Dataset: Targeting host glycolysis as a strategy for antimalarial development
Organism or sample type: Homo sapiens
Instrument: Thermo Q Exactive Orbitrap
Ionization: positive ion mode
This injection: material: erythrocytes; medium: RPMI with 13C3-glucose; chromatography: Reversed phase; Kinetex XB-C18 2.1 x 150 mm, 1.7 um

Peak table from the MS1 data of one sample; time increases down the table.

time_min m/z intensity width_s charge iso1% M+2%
1.07 496.933 1.2e5 4 - - -
1.07 516.729 1.2e5 3 - - -
1.07 680.708 1.1e5 4 - - -
1.07 480.959 1.1e5 3 - - -
1.07 229.084 1.1e5 6 - - -
1.07 610.723 1.0e5 4 - - -
1.07 872.640 1.0e5 3 - - -
1.07 764.671 1.0e5 4 - - -
1.07 370.869 8.8e4 3 - - -
1.08 666.824 3.2e5 5 - - -
1.08 444.794 3.2e5 5 - - -
1.08 866.695 3.1e5 5 - - -
1.08 784.732 2.9e5 4 - - -
1.08 814.682 2.7e5 5 - - -
1.08 171.053 2.6e5 7 - - -
1.08 582.863 2.6e5 5 - - -
1.08 664.731 2.5e5 4 - - -
1.08 818.772 2.4e5 5 - - -
1.08 800.706 2.3e5 4 - - -
1.08 278.869 2.3e5 5 - - -
1.08 108.949 2.2e5 7 - - -
1.08 430.914 2.2e5 5 - - -
1.08 678.708 1.9e5 5 - - -
1.08 200.041 1.8e5 7 - - -
1.08 176.936 1.8e5 6 - - -
1.08 126.921 1.8e5 5 - - -
1.08 294.939 1.6e5 5 - - -
1.08 768.758 1.6e5 4 - - -
1.08 852.720 1.6e5 3 - - -
1.08 748.695 1.4e5 5 - - -
1.08 167.079 1.4e5 8 - - -
1.08 654.701 1.4e5 3 - - -
1.08 106.027 1.4e5 9 - - -
1.08 276.997 1.3e5 3 - - -
1.08 586.714 1.0e5 3 - - -
1.10 528.756 2.4e5 4 - - -
1.10 596.744 2.4e5 5 - - -
1.10 251.031 2.4e5 6 - - -
1.10 734.811 2.2e5 4 - - -
1.10 219.083 1.9e5 7 - - -
1.10 261.023 1.5e5 5 - - -
1.10 201.089 1.3e5 9 - - -
1.10 374.808 1.3e5 3 - - -
1.10 802.801 1.2e5 4 - - -
1.10 79.991 1.2e5 9 - - -
1.11 220.106 3.5e5 3 - - -
1.11 246.182 1.8e5 8 - - -
1.11 164.128 1.2e5 5 - - -
1.12 440.964 3.6e5 3 - - -
1.12 197.101 3.4e5 8 - - -
1.12 357.002 2.9e5 3 - - -
1.12 99.092 2.8e5 4 - - -
1.12 253.120 2.8e5 10 - - -
1.12 249.052 2.5e5 9 - - -
1.12 178.059 2.4e5 10 - - -
1.12 325.178 2.1e5 8 - - -
1.12 173.079 2.1e5 14 - - -
1.12 194.033 1.8e5 6 - - -
1.12 429.240 1.7e5 8 - - -
1.12 103.000 1.6e5 11 - - -
1.12 309.204 1.3e5 10 - - -
1.12 289.160 1.2e5 8 - - -
1.13 369.250 1.5e5 10 - - -
1.14 110.072 3.6e5 14 - - -
1.15 152.032 3.7e5 3 - - -
1.15 734.277 3.5e5 4 - - -
1.15 615.228 2.4e5 4 - - -
1.15 242.099 2.2e5 3 - - -
1.16 115.965 3.5e5 4 - - -
1.16 454.162 3.4e5 3 - - -
1.16 85.077 3.1e5 4 - - -
1.16 111.021 2.9e5 5 - - -
1.16 176.972 2.7e5 4 - - -
1.17 602.220 3.6e5 3 - - -
1.17 378.167 3.5e5 3 - - -
1.17 229.062 2.7e5 4 - - -
1.17 309.129 2.4e5 3 - - -
1.17 74.097 2.1e5 3 - - -
1.17 217.105 2.0e5 16 - - -
1.17 195.080 1.8e5 3 - - -
1.17 74.025 1.6e5 3 - - -
1.18 87.092 3.7e5 4 - - -
1.18 99.045 3.4e5 3 - - -
1.18 180.087 3.1e5 3 - - -
1.18 127.039 3.0e5 3 - - -
1.18 331.090 3.0e5 3 - - -
1.18 141.066 2.9e5 3 - - -
1.18 113.060 2.8e5 4 - - -
1.18 128.071 2.7e5 4 - - -
1.18 155.107 2.4e5 3 - - -
1.18 99.081 2.2e5 3 - - -
1.18 171.077 2.1e5 3 - - -
1.18 243.106 1.9e5 4 - - -
1.18 173.092 1.8e5 3 - - -
1.19 143.082 3.7e5 4 - - -
1.19 143.107 3.2e5 4 - - -
1.19 87.045 3.2e5 5 - - -
1.19 73.066 3.0e5 4 - - -
1.19 115.051 2.6e5 4 - - -
1.19 125.096 2.2e5 3 - - -
1.19 245.115 2.0e5 13 - - -
1.19 171.993 1.8e5 4 - - -
1.19 97.040 1.7e5 4 - - -
1.20 177.164 3.8e5 4 - - -
1.20 216.123 3.2e5 3 - - -
1.20 153.128 3.1e5 4 - - -
1.20 141.959 2.9e5 4 - - -
1.20 235.205 2.7e5 4 - - -
1.20 151.112 2.4e5 4 - - -
1.37 138.998 2.8e5 7 - - -
1.38 289.974 2.1e5 6 - - -
1.39 146.509 1.6e5 4 - - -
1.43 252.108 3.6e5 4 - - -
1.43 191.066 1.5e5 6 - - -
1.43 112.051 1.5e5 4 - - -
1.44 117.103 3.6e5 4 - - -
1.44 74.097 3.1e5 4 - - -
1.44 140.010 3.1e5 6 - - -
1.44 191.954 1.5e5 11 - - -
1.45 152.492 3.6e5 4 - - -
1.45 75.064 3.5e5 27 - - -
1.45 149.954 3.3e5 3 - - -
1.45 131.975 3.2e5 3 - - -
1.45 344.041 3.1e5 4 - - -
1.45 139.988 1.9e5 3 - - -
1.45 279.904 1.9e5 8 - - -
1.45 232.961 1.9e5 8 - - -
1.45 210.955 1.5e5 3 - - -
1.45 133.948 1.5e5 11 - - -
1.45 242.983 1.4e5 12 - - -
1.46 303.871 3.6e5 2 - - -
1.46 114.986 3.5e5 4 - - -
1.46 267.978 3.3e5 6 - - -
1.46 300.947 3.2e5 3 - - -
1.46 212.059 3.2e5 6 - - -
1.46 427.095 3.1e5 7 - - -
1.46 227.957 3.0e5 6 - - -
1.46 247.931 2.9e5 3 - - -
1.46 243.973 2.9e5 5 - - -
1.46 307.874 2.9e5 2 - - -
1.46 326.883 1.8e5 3 - - -
1.46 340.880 1.7e5 3 - - -
1.46 182.945 1.6e5 6 - - -
1.46 219.949 1.5e5 12 - - -
1.46 252.966 1.2e5 4 - - -
1.46 327.883 1.2e5 8 - - -
1.46 323.947 1.0e5 3 - - -
1.47 220.936 3.7e5 4 - - -
1.47 146.487 3.5e5 5 - - -
1.47 301.141 3.4e5 2 - - -
1.47 162.952 1.8e5 3 - - -
1.47 190.499 1.6e5 8 - - -
1.48 198.957 3.8e5 6 - - -
1.48 223.953 3.3e5 4 - - -
1.48 264.968 3.2e5 10 - - -
1.48 406.005 3.0e5 4 - - -
1.48 326.945 2.9e5 8 - - -
1.48 274.975 1.6e5 3 - - -
1.48 328.941 1.6e5 5 - - -
1.49 170.918 3.4e5 6 - - -
1.49 312.876 3.0e5 4 - - -
1.49 398.828 1.5e5 4 - - -
1.50 237.939 2.7e5 5 - - -
1.51 239.958 1.5e5 4 - - -
1.51 292.959 9.7e4 4 - - -
1.52 299.962 3.4e5 8 - - -
1.54 193.954 3.6e5 8 - - -
1.54 213.915 3.3e5 9 - - -
1.54 217.180 2.6e5 4 - - -
1.54 173.078 1.4e5 6 - - -
1.54 215.126 8.9e4 7 - - -
1.56 210.116 3.5e5 3 - - -
1.56 196.952 2.2e5 8 - - -
1.56 160.031 1.1e5 4 - - -
1.57 221.949 2.9e5 11 - - -
1.57 209.944 2.4e5 4 - - -
1.57 215.912 1.3e5 5 - - -
1.57 239.162 9.0e4 6 - - -
1.58 99.056 2.5e5 5 - - -
1.58 253.991 2.0e5 6 - - -
1.58 260.976 9.5e4 4 - - -
1.59 78.986 2.3e5 7 - - -
1.59 272.191 1.2e5 6 - - -
1.60 126.494 3.1e5 4 - - -
1.60 200.972 2.7e5 8 - - -
1.60 79.054 2.6e5 11 - - -
1.60 275.889 8.6e4 4 - - -
1.61 176.972 3.6e5 8 - - -
1.61 219.973 3.0e5 11 - - -
1.61 131.930 3.0e5 6 - - -
1.61 100.511 2.9e5 2 - - -
1.61 149.941 2.8e5 8 - - -
1.61 152.074 2.7e5 5 - - -
1.61 174.957 2.5e5 4 - - -
1.61 239.975 2.0e5 13 - - -
1.61 147.044 1.9e5 6 - - -
1.61 151.941 1.9e5 10 - - -
1.61 65.002 1.6e5 11 - - -
1.61 177.949 1.1e5 13 - - -
1.62 156.966 1.9e5 5 - - -
1.62 118.006 1.8e5 8 - - -
1.64 191.049 3.3e5 5 - - -
1.64 111.021 3.2e5 6 - - -
1.64 199.988 2.2e5 3 - - -
1.64 182.942 1.2e5 6 - - -
1.64 137.060 9.1e4 4 - - -
1.65 229.155 2.1e5 12 - - -
1.65 153.091 8.1e4 4 - - -
1.66 78.935 2.0e5 6 - - -
1.66 98.513 1.8e5 4 - - -
1.66 130.065 1.0e5 9 - - -
1.66 403.014 6.8e4 6 - - -
1.67 255.989 2.9e5 3 - - -
1.67 203.931 2.5e5 7 - - -
1.67 335.955 2.4e5 3 - - -
1.67 257.941 2.1e5 4 - - -
1.67 135.928 1.9e5 4 - - -
1.67 424.052 1.9e5 8 - - -
1.68 166.946 2.8e5 8 - - -
1.68 345.984 2.0e5 4 - - -
1.68 157.044 1.9e5 6 - - -
1.68 224.972 1.2e5 10 - - -
1.68 285.014 1.2e5 10 - - -
1.68 419.315 9.4e4 12 - - -
1.68 181.123 9.0e4 4 - - -
1.69 162.022 2.7e5 10 - - -
1.69 134.920 1.8e5 7 - - -
1.69 226.947 1.7e5 4 - - -
1.69 362.010 8.8e4 12 - - -
1.69 291.138 8.5e4 7 - - -
1.70 207.973 2.1e5 3 - - -
1.70 154.947 1.3e5 10 - - -
1.70 200.173 9.4e4 11 - - -
1.70 147.081 6.6e4 6 - - -
1.70 233.992 5.8e4 6 - - -
1.71 230.983 3.8e5 13 - - -
1.71 207.000 1.9e5 4 - - -
1.71 390.010 1.8e5 4 - - -
1.71 222.113 1.6e5 16 - - -
1.71 184.957 1.1e5 8 - - -
1.71 668.085 8.1e4 9 - - -
1.71 242.983 7.0e4 9 - - -
1.72 346.038 3.4e5 14 - - -
1.72 616.177 3.2e5 6 - - -
1.72 291.065 2.8e5 8 - - -
1.72 77.022 2.3e5 4 - - -
1.72 205.970 2.3e5 4 - - -
1.72 152.128 2.3e5 8 - - -
1.72 78.014 2.3e5 6 - - -
1.72 350.102 1.9e5 9 - - -
1.72 133.966 1.7e5 9 - - -
1.72 354.096 1.1e5 10 - - -
1.72 546.190 1.1e5 5 - - -
1.72 432.956 1.0e5 12 - - -
1.72 192.959 9.2e4 6 - - -
1.72 155.143 9.2e4 6 - - -
1.72 139.054 7.2e4 4 - - -
1.73 76.023 2.5e5 9 - - -
1.73 451.034 2.0e5 5 - - -
1.73 278.018 1.5e5 9 - - -
1.73 245.059 1.5e5 11 - - -
1.73 249.185 1.5e5 3 - - -
1.73 340.081 1.1e5 11 - - -
1.74 174.992 3.3e5 9 - - -
1.74 241.155 3.0e5 21 - - -
1.74 187.985 2.1e5 6 - - -
1.74 398.976 1.6e5 13 - - -
1.74 235.989 9.4e4 6 - - -
1.74 111.045 8.3e4 4 - - -
1.74 207.159 6.0e4 4 - - -
1.75 79.043 3.6e5 9 - - -
1.75 127.513 3.4e5 14 - - -
1.75 204.000 3.2e5 33 - - -
1.75 151.977 2.9e5 8 - - -
1.75 361.002 2.7e5 5 - - -
1.75 251.993 2.5e5 5 - - -
1.75 270.980 2.4e5 11 - - -
1.75 324.412 1.1e5 11 - - -
1.75 177.992 7.6e4 5 - - -
1.75 268.973 6.5e4 8 - - -
1.75 240.002 6.4e4 6 - - -
1.75 189.956 5.3e4 4 - - -
1.76 195.985 1.9e5 6 - - -
1.76 324.403 1.6e5 12 - - -
1.76 211.169 1.4e5 8 - - -
1.76 653.122 1.4e5 9 - - -
1.77 202.988 1.7e5 9 - - -
1.77 134.979 1.5e5 14 - - -
1.79 124.517 7.2e4 3 - - -
1.79 266.027 7.0e4 6 - - -
1.80 275.008 3.3e5 9 - - -
1.80 229.012 2.2e5 6 - - -
1.80 79.054 2.1e5 8 - - -
1.80 217.107 2.0e5 8 - - -
1.80 158.042 9.6e4 5 - - -
1.80 149.020 7.9e4 3 - - -
1.80 170.097 6.1e4 8 - - -
1.81 205.987 2.4e5 11 - - -
1.81 157.097 2.4e5 3 - - -
1.81 79.502 1.9e5 21 - - -
1.81 239.128 1.9e5 6 - - -
1.81 219.018 1.9e5 4 - - -
1.81 225.010 1.8e5 4 - - -
1.81 364.011 1.7e5 11 - - -
1.81 251.201 1.4e5 12 - - -
1.81 231.987 8.0e4 7 - - -
1.81 151.076 7.5e4 11 - - -
1.81 419.315 6.8e4 19 - - -
1.82 119.082 1.4e5 4 - - -
1.82 150.063 5.8e4 5 - - -
1.82 248.148 5.0e4 5 - - -
1.83 226.947 7.1e4 5 - - -
1.83 112.051 6.5e4 9 - - -
1.83 233.992 5.2e4 3 - - -
1.84 120.528 3.4e5 4 - - -
1.84 98.513 2.4e5 7 - - -
1.84 122.060 2.1e5 11 - - -
1.84 108.001 1.8e5 7 - - -
1.84 223.969 1.5e5 9 - - -
1.85 207.967 2.6e5 4 - - -
1.85 111.969 1.6e5 4 - - -
1.85 146.996 1.3e5 7 - - -
1.85 176.009 1.1e5 3 - - -
1.85 168.962 1.0e5 7 - - -
1.85 192.159 6.3e4 9 - - -
1.86 85.029 2.5e5 5 - - -
1.86 149.941 2.3e5 23 - - -
1.86 166.943 2.3e5 16 - - -
1.87 118.006 1.8e5 28 - - -
1.87 209.965 1.7e5 7 - - -
1.87 110.021 1.7e5 4 - - -
1.87 79.111 1.4e5 9 - - -
1.87 155.143 6.8e4 5 - - -
1.87 114.966 5.1e4 6 - - -
1.88 145.050 9.9e4 6 - - -
1.88 140.082 9.5e4 11 - - -
1.89 200.173 1.2e5 7 - - -
1.90 81.015 3.3e5 27 - - -
1.90 97.995 1.3e5 15 - - -
1.90 177.949 1.1e5 9 - - -
1.90 445.120 1.1e5 4 - - -
1.90 158.081 9.3e4 9 - - -
1.91 164.071 8.2e4 6 - - -
1.92 172.957 2.8e5 28 - - -
1.92 324.217 1.2e5 6 - - -
1.92 71.086 5.8e4 6 - - -
1.92 157.087 5.2e4 5 - - -
1.93 213.959 2.8e5 12 - - -
1.93 213.915 5.7e4 3 - - -
1.93 215.912 5.7e4 4 - - -
1.93 186.928 5.5e4 7 - - -
1.93 176.928 5.5e4 10 - - -
1.94 109.001 1.1e5 11 - - -
1.94 139.039 9.5e4 4 - - -
1.94 165.091 9.2e4 16 - - -
1.94 119.090 7.8e4 6 - - -
1.95 332.562 2.8e5 18 2 28 -
1.95 193.954 2.1e5 22 - - -
1.95 205.097 2.0e5 36 - - -
1.95 133.930 1.7e5 11 - - -
1.95 108.001 1.3e5 6 - - -
1.95 151.938 1.1e5 6 - - -
1.95 95.050 9.1e4 4 - - -
1.95 116.978 8.7e4 9 - - -
1.95 169.087 8.3e4 7 - - -
1.95 223.989 7.4e4 4 - - -
1.96 174.957 2.6e5 17 - - -
1.96 85.029 2.1e5 3 - - -
1.96 189.959 1.3e5 15 - - -
1.96 260.956 1.3e5 3 - - -
1.96 148.933 1.2e5 14 - - -
1.96 147.044 1.0e5 6 - - -
1.96 196.952 9.7e4 6 - - -
1.96 125.964 9.4e4 8 - - -
1.96 191.978 5.7e4 8 - - -
1.96 158.087 5.4e4 6 - - -
1.97 236.975 2.4e5 25 - - -
1.97 340.871 1.1e5 9 - - -
1.97 117.006 1.1e5 14 - - -
1.97 217.159 9.5e4 9 - - -
1.97 181.951 9.1e4 5 - - -
1.97 166.070 5.4e4 4 - - -
1.97 144.081 4.7e4 11 - - -
1.98 393.286 2.1e5 15 - - -
1.98 227.201 1.2e5 4 - - -
1.98 421.317 7.1e4 7 - - -
1.98 131.086 5.3e4 3 - - -
2.00 251.070 2.8e5 22 - - -
2.00 173.079 1.9e5 4 - - -
2.00 664.115 1.3e5 12 - - -
2.00 207.159 8.8e4 11 - - -
2.00 287.162 5.1e4 7 - - -
2.00 128.082 4.8e4 7 - - -
2.01 120.528 2.4e5 9 - - -
2.01 253.991 1.7e5 27 - - -
2.01 164.071 4.8e4 4 - - -
2.02 154.061 8.7e4 6 - - -
2.02 155.070 8.6e4 20 - - -
2.04 204.967 8.7e4 6 - - -
2.05 123.092 7.7e4 14 - - -
